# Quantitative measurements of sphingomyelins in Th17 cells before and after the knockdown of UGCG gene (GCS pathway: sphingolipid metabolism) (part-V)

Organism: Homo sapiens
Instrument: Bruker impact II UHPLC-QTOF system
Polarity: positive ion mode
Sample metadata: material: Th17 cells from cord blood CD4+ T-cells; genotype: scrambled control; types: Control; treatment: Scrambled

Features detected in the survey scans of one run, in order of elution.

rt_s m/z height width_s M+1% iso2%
356 752.421 1.3e3 6 - -
356 686.467 1.1e3 4 - -
356 371.236 1.0e3 21 - -
356 669.810 9.3e2 7 100 -
356 660.480 9.1e2 33 - -
357 859.524 4.8e3 5 48 -
357 513.366 4.3e3 4 39 -
357 832.574 3.0e3 7 47 -
357 885.539 2.2e3 10 56 -
357 872.517 1.7e3 6 51 66
357 633.480 1.6e3 4 44 -
357 778.438 1.2e3 8 - -
357 850.553 1.2e3 4 - -
357 509.332 9.4e2 4 - -
357 569.360 9.3e2 10 - -
357 833.507 8.6e2 7 - -
357 239.146 8.5e2 7 - -
357 495.231 8.4e2 12 - -
357 476.303 7.8e2 21 - -
357 414.067 7.7e2 13 - -
357 942.532 1.8e3 9 58 -
357 661.523 1.5e3 4 - -
357 475.410 9.5e2 4 - -
357 576.502 8.6e2 7 - -
357 595.410 8.5e2 20 - -
357 497.391 8.4e2 3 - -
357 276.193 8.1e2 4 - -
358 412.263 9.3e2 12 - -
358 998.277 2.8e3 4 91 85
358 659.495 1.4e3 10 - -
358 520.504 1.4e3 4 - -
358 226.949 1.2e3 21 - -
358 538.515 9.8e2 4 - -
358 387.212 9.0e2 9 - -
358 367.332 8.9e2 23 - -
358 485.298 8.6e2 12 - -
358 445.116 8.3e2 11 - -
358 653.436 8.2e2 6 - -
358 352.242 8.0e2 10 - -
359 796.578 1.8e3 6 57 -
